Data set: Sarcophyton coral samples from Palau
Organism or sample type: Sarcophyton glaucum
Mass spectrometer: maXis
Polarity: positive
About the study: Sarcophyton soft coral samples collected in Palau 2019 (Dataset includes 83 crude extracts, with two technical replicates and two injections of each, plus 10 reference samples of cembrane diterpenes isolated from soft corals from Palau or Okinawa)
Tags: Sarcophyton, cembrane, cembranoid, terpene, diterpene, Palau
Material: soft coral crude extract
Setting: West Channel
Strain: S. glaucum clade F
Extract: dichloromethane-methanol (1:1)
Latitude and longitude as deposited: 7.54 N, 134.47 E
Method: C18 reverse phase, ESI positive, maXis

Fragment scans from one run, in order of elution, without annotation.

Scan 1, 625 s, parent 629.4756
#m/z	height
311.2108	84
355.0600	115
371.2101	999
372.2148	238
373.2230	136
474.3081	167
530.3707	197
531.3929	95
586.4359	177
626.5398	647
627.4652	749
627.5426	344
627.9633	309
629.4770	730

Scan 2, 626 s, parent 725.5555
#m/z	height
135.0903	13
337.2625	15
428.3664	13
469.3097	333
470.3131	78
471.3156	13
495.2599	15
593.5087	35
685.4360	56
686.4384	23
722.5405	19
723.5110	23
723.5645	17
725.5554	999

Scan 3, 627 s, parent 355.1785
#m/z	height
167.0872	43
203.0941	58
297.1407	44
353.1670	156
355.1805	999

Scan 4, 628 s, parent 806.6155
#m/z	height
803.6072	9
804.6002	8
806.6151	999

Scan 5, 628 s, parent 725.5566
#m/z	height
135.0923	76
317.1637	33
434.2461	48
452.2573	74
469.3105	454
470.3135	87
593.5180	37
607.3918	37
685.4363	74
686.4433	51
722.5605	87
723.5541	44
723.6001	53
725.5569	999

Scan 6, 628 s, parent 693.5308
#m/z	height
317.2366	19
335.2486	28
411.2621	38
412.2692	11
436.2771	22
437.2846	6
438.2928	9
634.5476	7
651.4816	7
690.5259	16
691.4636	10
691.5007	13
691.5412	13
693.5302	999

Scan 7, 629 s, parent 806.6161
#m/z	height
626.5491	6
806.6162	999

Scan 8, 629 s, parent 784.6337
#m/z	height
259.2275	164
276.2549	999
277.2587	200
294.2686	86
328.3117	163
394.3609	55
424.3719	165
586.5557	322
587.5586	174
588.5663	112
604.5666	151
605.5720	85
766.6226	124
767.6224	58

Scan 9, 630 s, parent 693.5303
#m/z	height
374.2958	8
411.2657	50
412.2702	8
436.2837	8
438.2957	11
630.5466	6
651.4804	10
693.5298	999

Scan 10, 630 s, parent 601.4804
#m/z	height
280.2494	13
283.1868	12
285.2066	24
343.2151	58
345.2297	146
346.2384	22
347.2440	30
541.4569	157
542.4576	56
543.4644	20
598.4492	36
599.4636	151
599.5364	15
601.4796	999

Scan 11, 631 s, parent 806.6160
#m/z	height
496.3189	7
806.6158	999

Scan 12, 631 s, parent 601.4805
#m/z	height
255.1958	12
285.2060	16
303.2211	7
343.2141	30
345.2307	121
346.2342	35
347.2438	9
539.4397	8
541.4572	156
542.4619	65
543.4662	11
598.4584	11
599.4626	82
601.4803	999

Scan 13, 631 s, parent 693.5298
#m/z	height
152.0434	9
374.2953	54
375.2989	14
376.3138	10
411.2643	37
412.2677	11
438.2933	67
439.3004	21
545.4871	7
630.5414	102
631.5488	28
651.4736	8
690.5486	9
693.5301	999

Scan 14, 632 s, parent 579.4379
#m/z	height
323.1874	999
324.1906	236
325.1996	56
341.1987	31
579.4387	424

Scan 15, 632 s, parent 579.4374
#m/z	height
323.1872	999
324.1905	251
325.1993	53
579.4371	423

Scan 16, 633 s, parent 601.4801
#m/z	height
171.0946	7
199.1268	11
245.1389	8
255.1955	14
285.2038	17
301.2010	7
343.2128	18
345.2310	112
346.2306	26
541.4591	142
542.4606	73
543.4639	15
599.4639	69
601.4798	999

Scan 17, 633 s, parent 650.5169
#m/z	height
136.0488	57
358.2993	158
359.3046	55
367.1784	120
422.3000	410
423.3059	109
586.5184	478
587.5182	231
588.5230	37
647.4460	51
647.4861	69
647.5399	60
648.5071	91
650.5170	999

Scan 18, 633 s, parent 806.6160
#m/z	height
128.1176	12
191.9820	20
197.0581	16
226.9387	13
255.1973	11
297.0092	12
323.1823	11
579.4435	28
738.5727	29
803.5753	31
803.6386	49
804.6078	26
804.6710	20
806.6149	999

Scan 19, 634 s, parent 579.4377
#m/z	height
147.0917	31
323.1872	999
324.1909	243
325.2030	381
326.2061	80
341.1944	35
577.4200	85
579.4364	757

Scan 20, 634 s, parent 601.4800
#m/z	height
159.0969	20
161.1095	30
185.1143	25
255.1947	28
301.2002	24
343.2144	114
345.2290	129
346.2266	20
347.1871	19
541.4556	132
542.4601	29
598.4519	48
599.4617	447
601.4782	999

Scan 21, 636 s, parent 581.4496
#m/z	height
323.1872	385
324.1903	80
325.2030	999
326.2057	275
327.2109	39
579.4391	815
581.4465	761

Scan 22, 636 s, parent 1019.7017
#m/z	height
447.2457	10
631.1799	7
690.1938	17
691.1962	17
692.1926	11
703.4959	107
704.4935	44
705.5008	12
763.4540	31
764.4517	9
765.4683	8
766.4850	7
1017.6848	6
1019.7007	999

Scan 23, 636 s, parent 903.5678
#m/z	height
503.2413	97
537.2444	207
538.2554	408
539.2586	129
565.2437	266
566.2448	174
581.2767	117
607.2546	207
625.2653	999
626.2690	538
627.2746	120
885.5568	267
886.5565	165
903.5694	871

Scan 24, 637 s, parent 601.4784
#m/z	height
175.1252	17
179.1217	18
267.1974	32
301.2062	27
316.2530	29
343.2094	79
345.2313	267
346.2315	59
347.1840	34
541.4599	30
542.4640	23
598.4492	43
599.4658	170
601.4790	999

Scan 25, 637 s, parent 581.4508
#m/z	height
323.1866	347
324.1886	78
325.2026	999
326.2061	216
327.2079	43
579.4406	328
581.4458	669

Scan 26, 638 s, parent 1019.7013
#m/z	height
418.2389	8
447.2442	18
555.4432	11
690.1935	10
703.4960	92
704.5038	51
705.4998	22
706.5037	8
763.4492	14
764.4585	7
765.4749	21
766.4764	8
1017.6661	11
1019.7041	999

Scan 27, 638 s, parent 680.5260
#m/z	height
360.2774	155
361.2816	50
399.2440	134
422.3008	68
423.3021	92
424.2788	339
425.2829	106
613.5378	143
614.5393	42
616.5272	304
617.5326	139
677.5359	335
678.5394	166
680.5267	999

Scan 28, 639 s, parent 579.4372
#m/z	height
323.1866	999
324.1899	210
325.2022	151
327.2175	45
577.4188	35
579.4346	220

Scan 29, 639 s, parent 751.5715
#m/z	height
184.0494	5
323.1879	11
324.1931	5
469.3081	18
470.3130	8
471.3157	5
617.5208	8
691.5259	5
694.5494	10
709.5226	9
749.5081	7
749.5753	10
751.5714	999

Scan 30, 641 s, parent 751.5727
#m/z	height
323.1879	13
324.1886	9
469.3077	29
694.5440	26
695.5404	9
749.5616	8
751.5729	999

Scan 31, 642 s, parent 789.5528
#m/z	height
261.0615	31
279.0730	113
280.0750	35
297.0844	88
323.1905	21
353.1511	23
617.4030	38
674.4650	25
677.4291	36
729.5333	121
730.5328	62
786.5908	168
787.5913	102
789.5522	999

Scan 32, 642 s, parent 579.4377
#m/z	height
323.1876	999
324.1908	277
325.2034	102
579.4364	162

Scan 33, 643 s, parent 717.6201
#m/z	height
90.0048	41
108.0181	234
323.1879	43
334.3013	50
352.3123	999
353.3148	240
354.3183	30
398.3025	76
416.3125	818
417.3153	256
418.3132	56

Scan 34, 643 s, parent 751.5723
#m/z	height
347.2074	8
361.2658	8
367.1967	9
438.2950	14
469.3132	30
630.5433	16
685.5371	11
694.5450	146
695.5493	63
696.5449	12
709.5118	8
748.5697	20
749.5731	19
751.5718	999

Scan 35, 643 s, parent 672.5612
#m/z	height
90.0048	41
108.0180	198
334.2993	56
352.3124	999
353.3144	254
354.3183	32
398.3029	46
416.3129	385
417.3146	97
418.3138	40
422.3000	53
612.5344	67

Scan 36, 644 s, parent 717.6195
#m/z	height
108.0183	225
334.3008	37
352.3119	999
353.3161	222
398.3022	89
399.3066	32
416.3129	830
417.3154	224
418.3166	79

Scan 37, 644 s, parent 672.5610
#m/z	height
90.0042	35
108.0182	216
334.2992	63
352.3119	999
353.3146	292
354.3184	34
358.2992	46
398.3021	51
416.3129	323
417.3177	91
422.2999	97
612.5319	85

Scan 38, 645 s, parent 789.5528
#m/z	height
233.0640	47
279.0723	199
280.0780	29
297.0831	176
298.0844	35
499.3604	33
617.4035	32
677.4260	53
729.5306	80
730.5356	52
785.5854	38
786.5958	182
787.5957	139
789.5525	999

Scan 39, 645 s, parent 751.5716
#m/z	height
379.1883	41
383.3588	38
387.2000	32
438.2942	36
630.5499	53
631.5377	42
685.5438	45
694.5415	327
695.5439	82
696.5456	73
748.5506	76
749.3632	50
749.5801	81
751.5702	999

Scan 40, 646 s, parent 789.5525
#m/z	height
233.0647	73
261.0620	40
279.0730	251
280.0774	44
297.0834	226
353.1487	58
499.3567	55
677.4301	44
729.5317	79
730.5316	72
785.5928	85
786.5958	286
787.6041	121
789.5525	999

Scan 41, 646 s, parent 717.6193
#m/z	height
90.0040	41
108.0182	268
323.1855	87
334.3020	62
349.1903	162
352.3122	999
353.3157	264
398.2995	78
416.3126	968
417.3162	267
418.3162	83
714.0176	38
714.5345	44
715.5764	66

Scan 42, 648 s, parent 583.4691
#m/z	height
266.2693	38
280.2499	20
282.2650	44
284.2798	24
300.2778	33
327.2188	403
328.2235	133
546.5252	25
564.5344	43
566.5496	45
567.5507	23
580.6325	18
581.4514	100
583.4688	999

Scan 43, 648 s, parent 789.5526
#m/z	height
233.0665	37
251.0763	51
261.0641	35
279.0731	283
280.0751	37
297.0824	183
617.3996	38
729.5313	69
730.5319	38
785.5961	49
786.5955	127
787.6025	90
787.6766	33
789.5530	999

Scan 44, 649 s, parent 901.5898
#m/z	height
531.2354	83
559.2322	106
563.2654	135
564.2691	63
591.2590	999
592.2628	427
593.2714	87
622.2787	93
623.2858	236
624.2873	110
625.2711	74
869.5626	153
870.5677	108
901.5887	244

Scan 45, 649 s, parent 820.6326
#m/z	height
181.0264	5
184.0506	6
348.1373	5
496.3195	8
817.5933	7
817.6470	7
817.6926	6
818.6089	11
818.6599	14
820.6325	999

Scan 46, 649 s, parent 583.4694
#m/z	height
264.2533	83
266.2711	27
282.2666	95
284.2818	29
300.2773	81
318.2883	38
327.2191	624
328.2227	155
548.5432	23
564.5329	30
566.5503	100
567.5598	32
581.4506	78
583.4691	999

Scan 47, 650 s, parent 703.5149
#m/z	height
286.1318	16
304.1418	13
322.1529	13
350.1505	15
434.2843	10
462.2827	8
479.2562	47
480.2570	6
591.3874	164
592.3878	59
593.3961	13
700.5552	8
701.5366	11
703.5139	999

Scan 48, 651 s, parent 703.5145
#m/z	height
286.1288	10
304.1421	8
322.1527	13
350.1511	8
434.2856	6
461.2519	11
479.2583	42
480.2563	6
591.3859	150
592.3884	57
593.3937	10
700.5603	7
701.5654	9
703.5131	999

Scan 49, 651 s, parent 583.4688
#m/z	height
264.2515	49
282.2651	80
283.2690	28
284.2828	31
300.2798	72
303.2155	33
318.2864	30
327.2185	895
328.2215	186
548.5345	41
566.5469	60
580.4367	70
581.4512	129
583.4683	999

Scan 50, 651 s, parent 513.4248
#m/z	height
195.0802	22
235.1111	10
237.0925	25
256.2468	72
257.2538	13
283.2495	121
284.2509	26
311.2885	11
341.1928	11
356.3828	31
357.3789	18
510.5888	18
511.2524	12
513.4244	999

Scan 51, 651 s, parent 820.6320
#m/z	height
181.0266	15
237.0934	17
253.1216	13
348.1393	25
372.2547	12
496.3231	13
586.5134	41
587.5259	17
759.5316	27
817.4696	14
817.6127	18
817.6554	15
818.6452	47
820.6321	999

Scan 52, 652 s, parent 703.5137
#m/z	height
304.1431	6
322.1517	13
349.1158	5
434.2892	7
461.2475	7
462.2821	7
479.2603	35
480.2660	7
591.3860	120
592.3902	43
593.3953	9
701.5502	10
703.5137	999

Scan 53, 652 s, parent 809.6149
#m/z	height
527.3508	12
806.6369	8
807.6111	7
807.6603	6
809.6158	999

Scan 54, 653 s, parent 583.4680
#m/z	height
264.2505	55
282.2648	78
303.2219	104
318.2891	54
325.2009	102
327.2173	582
328.2235	269
329.2008	49
566.5557	92
580.4393	315
580.6367	112
581.2756	90
581.4517	580
583.4702	999

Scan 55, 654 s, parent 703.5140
#m/z	height
97.0717	9
322.1526	6
445.2910	6
461.2499	10
479.2591	42
480.2641	13
591.3856	171
592.3920	66
593.3910	10
607.4002	6
647.4431	7
700.5718	9
701.5656	16
703.5141	999

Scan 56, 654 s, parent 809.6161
#m/z	height
158.9400	5
527.3484	13
806.6030	8
806.6584	5
807.5663	6
807.6155	8
809.6160	999

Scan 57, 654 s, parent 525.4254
#m/z	height
95.0541	40
157.0791	43
173.1147	36
181.0636	64
186.1135	38
201.1417	39
213.1440	41
269.1763	56
269.2108	96
463.2551	35
522.5943	146
523.2847	61
523.5972	83
525.4266	999

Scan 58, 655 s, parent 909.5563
#m/z	height
537.2245	248
538.2241	93
555.2352	192
556.2417	74
581.2140	122
582.2230	60
587.2630	146
588.2664	60
613.2473	188
614.2479	57
631.2545	999
632.2561	369
633.2572	90
909.5567	866

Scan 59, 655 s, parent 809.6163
#m/z	height
146.9544	10
158.9447	11
226.9357	8
237.0925	10
369.3439	9
437.1979	12
527.3514	13
555.2173	9
571.4653	8
669.5472	8
806.6050	12
807.5789	14
807.6373	11
809.6152	999

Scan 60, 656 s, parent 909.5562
#m/z	height
537.2268	242
538.2264	75
555.2330	165
556.2377	70
581.2137	92
582.2159	77
587.2629	127
588.2659	44
613.2424	160
614.2437	55
631.2523	999
632.2584	348
633.2628	65
909.5556	947

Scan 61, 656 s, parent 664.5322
#m/z	height
344.2824	92
345.2855	51
358.2963	51
408.2854	248
409.2859	41
410.2904	24
422.2997	133
423.3036	27
600.5341	305
601.5359	118
602.5393	21
661.5390	20
662.5150	26
664.5316	999

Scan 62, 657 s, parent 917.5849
#m/z	height
552.2717	133
565.2468	144
579.2585	284
580.2626	189
606.2482	73
607.2548	353
608.2567	100
639.2811	725
640.2845	324
799.5565	89
885.5572	429
886.5595	314
887.5607	93
917.5822	999

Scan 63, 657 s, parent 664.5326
#m/z	height
279.1077	45
344.2820	64
358.2989	55
408.2852	118
409.2881	48
422.2992	243
423.3022	35
495.2610	46
551.3275	32
600.5315	280
601.5350	84
602.5374	29
661.4790	45
664.5308	999

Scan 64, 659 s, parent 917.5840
#m/z	height
521.2520	87
552.2723	126
565.2426	128
579.2586	456
580.2650	191
606.2487	83
607.2534	275
608.2559	113
639.2816	691
640.2853	330
885.5565	474
886.5596	277
887.5627	92
917.5827	999

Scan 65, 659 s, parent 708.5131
#m/z	height
439.1977	116
440.2025	43
495.2619	798
496.2649	248
497.2719	41
551.3260	999
552.3293	377
553.3307	75
607.3898	886
608.3937	446
609.3992	91
663.4532	737
664.4573	374
665.4605	76

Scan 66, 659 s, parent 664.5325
#m/z	height
358.3006	153
422.2999	340
423.3010	130
439.1959	302
440.1981	87
495.2617	936
496.2643	242
551.3277	927
552.3276	203
600.5308	238
601.5334	188
607.3916	355
608.3935	205
664.5325	999

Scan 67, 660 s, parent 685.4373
#m/z	height
685.4368	999

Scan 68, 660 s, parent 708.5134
#m/z	height
439.1986	147
440.2021	31
495.2627	824
496.2663	302
497.2715	49
551.3270	999
552.3302	407
553.3351	77
607.3912	931
608.3950	454
609.3970	83
663.4544	783
664.4580	384
665.4634	87

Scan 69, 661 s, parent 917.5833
#m/z	height
503.2393	116
551.2665	118
552.2689	141
565.2429	161
579.2589	374
580.2618	240
593.2411	91
607.2542	228
608.2572	90
639.2812	731
640.2864	325
885.5599	288
886.5564	230
917.5819	999

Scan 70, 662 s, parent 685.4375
#m/z	height
685.4374	999

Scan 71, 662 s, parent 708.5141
#m/z	height
439.1976	176
440.2040	41
495.2631	846
496.2668	296
497.2700	45
551.3273	999
552.3307	389
553.3353	69
607.3912	967
608.3945	426
609.3981	79
663.4547	751
664.4587	345
665.4614	80

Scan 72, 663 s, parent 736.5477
#m/z	height
74.0611	230
358.2982	41
416.3081	194
417.3073	78
480.3073	225
481.3123	84
482.3035	30
614.5474	52
615.5605	37
669.5422	61
670.5507	34
672.5544	279
673.5601	116
736.5532	999

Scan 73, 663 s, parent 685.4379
#m/z	height
685.4380	999

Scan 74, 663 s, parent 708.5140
#m/z	height
439.1988	156
440.2044	44
495.2621	810
496.2663	318
497.2687	67
551.3264	999
552.3323	404
553.3307	57
607.3909	841
608.3942	369
609.3972	79
663.4545	673
664.4578	323
665.4608	90

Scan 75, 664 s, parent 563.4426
#m/z	height
107.0550	53
119.0582	48
133.0767	60
147.0908	52
226.9363	52
264.2556	43
282.2639	56
307.1896	241
309.2029	56
560.5186	805
561.3801	61
561.4239	89
561.5255	189
563.4415	999

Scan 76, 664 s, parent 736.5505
#m/z	height
74.0627	75
416.3081	171
417.3148	61
429.3723	51
480.3056	297
481.3084	120
614.5520	67
669.5453	216
670.5394	61
671.5533	51
672.5582	217
673.5560	139
734.5599	61
736.5528	999

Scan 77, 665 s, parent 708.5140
#m/z	height
439.1996	223
440.2007	67
495.2639	999
496.2657	300
551.3282	912
552.3311	309
553.3350	91
607.3909	882
608.3952	452
609.3946	79
639.4939	56
663.4550	747
664.4559	245
665.4621	71

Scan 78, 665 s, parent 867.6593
#m/z	height
158.9411	20
307.1845	6
585.4005	10
587.4100	6
591.2604	54
592.2608	7
623.4078	8
624.4234	10
801.6281	8
802.5912	6
864.6622	6
865.6185	15
865.7270	14
867.6594	999

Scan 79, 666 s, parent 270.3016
#m/z	height
72.0411	17
102.0964	44
114.0976	23
128.1153	23
142.1350	19
158.0767	21
184.1837	38
186.2018	375
187.2025	53
226.2357	161
227.2390	28
230.1227	41
268.2499	44
270.3012	999

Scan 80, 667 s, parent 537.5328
#m/z	height
281.2831	156
282.2652	999
283.2700	184
299.2947	187
300.2965	40

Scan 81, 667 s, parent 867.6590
#m/z	height
158.9423	11
560.5118	12
585.3940	10
591.2607	16
624.4331	8
796.5333	9
799.5671	9
800.5717	7
864.6735	8
864.7244	7
865.6479	15
865.6942	17
867.6574	999

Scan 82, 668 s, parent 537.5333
#m/z	height
281.2811	201
282.2664	999
283.2700	232
299.2933	201
300.2986	58

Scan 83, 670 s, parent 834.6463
#m/z	height
496.3193	7
834.6463	999

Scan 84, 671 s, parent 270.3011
#m/z	height
79.0239	20
85.0701	19
109.0406	21
123.0105	18
184.1851	35
186.2014	364
187.2036	48
214.1590	24
226.2355	107
227.2377	19
268.1415	25
268.2513	20
270.3001	999

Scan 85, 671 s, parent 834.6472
#m/z	height
834.6474	999

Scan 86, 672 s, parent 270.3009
#m/z	height
69.0324	20
85.0677	16
100.0742	16
102.0975	27
119.0628	24
124.0588	18
184.1825	30
186.2009	283
187.2050	31
226.2355	101
227.2459	19
268.2539	20
270.3014	999

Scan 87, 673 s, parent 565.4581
#m/z	height
153.0271	18
175.1215	24
193.0622	24
226.9318	22
264.2523	18
307.1916	34
309.2072	58
310.2148	18
310.3016	18
311.2214	18
562.5159	24
563.3643	49
563.4457	92
565.4572	999

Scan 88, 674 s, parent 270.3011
#m/z	height
69.0328	29
102.0972	36
119.0565	34
128.1149	37
159.0925	31
161.1067	26
184.1864	37
186.2009	385
187.2053	68
199.1300	27
226.2340	141
227.2366	30
228.2400	26
270.3019	999

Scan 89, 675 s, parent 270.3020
#m/z	height
81.0344	26
102.0984	30
114.0971	35
158.1673	22
163.1320	22
184.1827	62
186.2020	338
187.2044	44
226.2344	153
227.2390	32
230.1256	31
254.2316	25
268.2492	23
270.3015	999

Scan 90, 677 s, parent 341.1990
#m/z	height
204.0416	117
265.0902	54
339.1838	131
341.1981	999

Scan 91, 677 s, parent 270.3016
#m/z	height
88.0442	22
102.0977	38
111.0880	39
184.1868	42
186.2010	344
187.2060	36
226.2335	173
227.2410	25
270.3019	999
